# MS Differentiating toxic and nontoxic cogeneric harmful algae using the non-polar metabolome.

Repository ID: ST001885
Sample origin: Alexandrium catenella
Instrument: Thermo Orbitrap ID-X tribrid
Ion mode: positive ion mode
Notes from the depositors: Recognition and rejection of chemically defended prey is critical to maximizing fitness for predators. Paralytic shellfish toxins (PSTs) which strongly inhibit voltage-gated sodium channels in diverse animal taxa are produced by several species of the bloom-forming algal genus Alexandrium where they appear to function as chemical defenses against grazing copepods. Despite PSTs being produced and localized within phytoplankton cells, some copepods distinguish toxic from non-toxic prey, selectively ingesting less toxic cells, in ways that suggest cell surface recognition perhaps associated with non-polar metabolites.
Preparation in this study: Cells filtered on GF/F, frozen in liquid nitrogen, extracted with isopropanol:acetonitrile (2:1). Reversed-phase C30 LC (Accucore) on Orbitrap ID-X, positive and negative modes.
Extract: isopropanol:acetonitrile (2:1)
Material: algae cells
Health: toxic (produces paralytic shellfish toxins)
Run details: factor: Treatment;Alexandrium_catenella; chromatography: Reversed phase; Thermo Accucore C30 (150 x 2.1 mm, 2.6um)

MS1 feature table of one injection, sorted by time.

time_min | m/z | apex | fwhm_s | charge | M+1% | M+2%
2.04 | 1278.745 | 4.0e6 | 3 | 1 | 93 | 39
2.04 | 776.573 | 3.0e6 | 4 | 1 | 40 | 14
2.04 | 630.379 | 1.4e6 | 3 | 1 | 44 | -
2.04 | 480.157 | 1.4e6 | 3 | 1 | 26 | -
2.04 | 371.101 | 1.3e6 | 3 | 1 | 9 | 19
2.04 | 445.120 | 1.1e6 | 3 | 1 | 23 | -
2.04 | 464.130 | 1.1e6 | 3 | 1 | 12 | -
2.04 | 297.082 | 8.7e5 | 3 | - | - | -
2.04 | 966.045 | 7.6e5 | 3 | 2 | 135 | -
2.04 | 595.342 | 4.8e5 | 3 | 1 | 26 | -
2.04 | 1279.247 | 4.7e5 | 2 | 1 | 65 | -
2.04 | 181.122 | 4.5e5 | 4 | - | - | -
2.04 | 571.342 | 4.4e5 | 4 | - | - | -
2.04 | 752.473 | 3.9e5 | 3 | 1 | 35 | -
2.04 | 293.308 | 3.8e5 | 4 | 2 | 43 | -
2.05 | 732.547 | 4.5e6 | 3 | 1 | 33 | 9
2.05 | 463.131 | 3.3e6 | 3 | 1 | 11 | 21
2.05 | 574.395 | 1.4e6 | 4 | 1 | 29 | -
2.05 | 604.406 | 1.2e6 | 3 | 1 | 26 | -
2.05 | 508.188 | 1.1e6 | 3 | 1 | 26 | -
2.05 | 223.064 | 6.4e5 | 3 | - | - | -
2.05 | 1306.776 | 5.3e5 | 4 | 1 | 107 | 52
2.05 | 524.416 | 7.3e5 | 3 | 1 | 36 | -
2.05 | 501.340 | 6.9e5 | 3 | 1 | 30 | -
2.05 | 656.437 | 4.8e5 | 3 | - | - | -
2.06 | 353.389 | 4.6e6 | 3 | 1 | 25 | -
2.06 | 719.471 | 7.5e5 | 4 | - | - | -
2.06 | 485.290 | 4.9e5 | 3 | - | - | -
2.06 | 502.316 | 4.6e5 | 3 | 1 | 47 | -
2.07 | 480.389 | 2.0e6 | 3 | 1 | 27 | -
2.07 | 530.348 | 1.7e6 | 3 | 1 | 31 | -
2.07 | 615.404 | 1.7e6 | 3 | 1 | 50 | 14
2.07 | 588.411 | 8.4e5 | 4 | 1 | 26 | -
2.07 | 522.436 | 6.7e5 | 3 | 1 | 41 | -
2.07 | 702.509 | 5.1e5 | 3 | 1 | 35 | -
2.08 | 391.263 | 1.6e6 | 3 | 1 | 28 | -
2.08 | 385.342 | 7.8e5 | 3 | 1 | 25 | -
2.08 | 517.393 | 6.2e5 | 3 | - | - | -
2.08 | 584.473 | 4.3e5 | 4 | 1 | 27 | -
2.09 | 562.402 | 1.1e6 | 4 | 1 | 35 | -
2.09 | 520.355 | 1.1e6 | 3 | 1 | 36 | -
2.09 | 472.363 | 8.3e5 | 4 | 1 | 36 | -
2.09 | 457.314 | 8.1e5 | 3 | 1 | 26 | -
2.09 | 576.417 | 4.6e5 | 4 | 1 | 37 | -
2.09 | 671.272 | 4.2e5 | 4 | - | - | -
2.10 | 641.188 | 3.0e6 | 3 | 1 | 46 | 12
2.10 | 436.363 | 1.6e6 | 3 | 1 | 27 | -
2.10 | 413.287 | 1.1e6 | 3 | 1 | 29 | -
2.10 | 478.410 | 9.0e5 | 3 | 1 | 30 | -
2.10 | 540.447 | 6.1e5 | 3 | 1 | 29 | -
2.11 | 701.246 | 3.2e6 | 3 | 1 | 47 | 12
2.11 | 746.520 | 9.8e5 | 3 | 1 | 44 | -
2.11 | 473.345 | 9.1e5 | 3 | 1 | 29 | -
2.11 | 663.170 | 8.5e5 | 3 | 1 | 42 | -
2.11 | 640.180 | 5.8e5 | 3 | - | - | -
2.11 | 517.371 | 5.2e5 | 3 | 1 | 30 | -
2.11 | 682.215 | 4.1e5 | 3 | 1 | 54 | -
2.11 | 1281.367 | 3.8e5 | 3 | 1 | 83 | 31
2.12 | 496.421 | 1.2e6 | 3 | 1 | 30 | -
2.12 | 626.426 | 7.3e5 | 4 | 1 | 36 | -
2.12 | 536.390 | 4.6e5 | 3 | 2 | 40 | -
2.12 | 451.363 | 3.8e5 | 3 | - | - | -
2.12 | 1063.633 | 3.8e5 | 3 | 1 | 73 | -
2.13 | 452.395 | 2.2e6 | 3 | 1 | 29 | -
2.13 | 429.319 | 1.5e6 | 3 | 1 | 25 | -
2.13 | 407.337 | 1.4e6 | 3 | 1 | 27 | -
2.13 | 399.377 | 5.1e5 | 3 | - | - | -
2.13 | 494.442 | 4.7e5 | 3 | - | - | -
2.13 | 514.377 | 4.1e5 | 3 | 2 | 55 | -
2.13 | 701.282 | 4.0e5 | 3 | 1 | 48 | -
2.14 | 408.368 | 3.2e6 | 3 | 1 | 20 | -
2.14 | 618.380 | 1.9e6 | 3 | 1 | 44 | 10
2.14 | 364.306 | 1.3e6 | 3 | 1 | 25 | -
2.14 | 385.292 | 1.3e6 | 3 | 1 | 23 | -
2.14 | 450.415 | 1.1e6 | 3 | - | - | -
2.14 | 548.301 | 1.1e6 | 3 | 1 | 31 | -
2.14 | 531.274 | 9.5e5 | 3 | 1 | 37 | -
2.14 | 632.395 | 7.1e5 | 3 | 1 | 38 | -
2.14 | 966.693 | 6.6e5 | 3 | 1 | 45 | -
2.14 | 392.337 | 5.5e5 | 3 | 1 | 29 | -
2.14 | 227.201 | 5.2e5 | 6 | 1 | 16 | -
2.14 | 470.351 | 4.8e5 | 3 | 2 | 48 | -
2.14 | 492.364 | 4.1e5 | 4 | 2 | 54 | -
2.14 | 914.599 | 4.0e5 | 3 | 1 | 64 | -
2.15 | 363.311 | 4.3e6 | 3 | 1 | 23 | 8
2.15 | 576.332 | 1.1e6 | 3 | 1 | 46 | -
2.15 | 856.557 | 9.9e5 | 3 | 1 | 53 | 14
2.15 | 596.416 | 8.0e5 | 3 | 1 | 41 | -
2.15 | 922.667 | 7.9e5 | 3 | 1 | 71 | -
2.15 | 474.778 | 4.4e5 | 3 | 2 | 77 | -
2.15 | 346.980 | 4.0e5 | 4 | - | - | -
2.16 | 319.284 | 4.2e6 | 3 | 1 | 18 | -
2.16 | 640.442 | 3.8e6 | 3 | 1 | 42 | 8
2.16 | 364.342 | 3.0e6 | 3 | 1 | 16 | -
2.16 | 336.311 | 2.8e6 | 3 | 1 | 20 | -
2.16 | 675.401 | 1.3e6 | 4 | - | - | -
2.16 | 654.458 | 1.3e6 | 3 | 1 | 37 | -
2.16 | 878.641 | 1.3e6 | 3 | 1 | 43 | 13
2.16 | 590.351 | 8.4e5 | 3 | 1 | 28 | -
2.16 | 341.266 | 8.0e5 | 3 | 1 | 22 | -
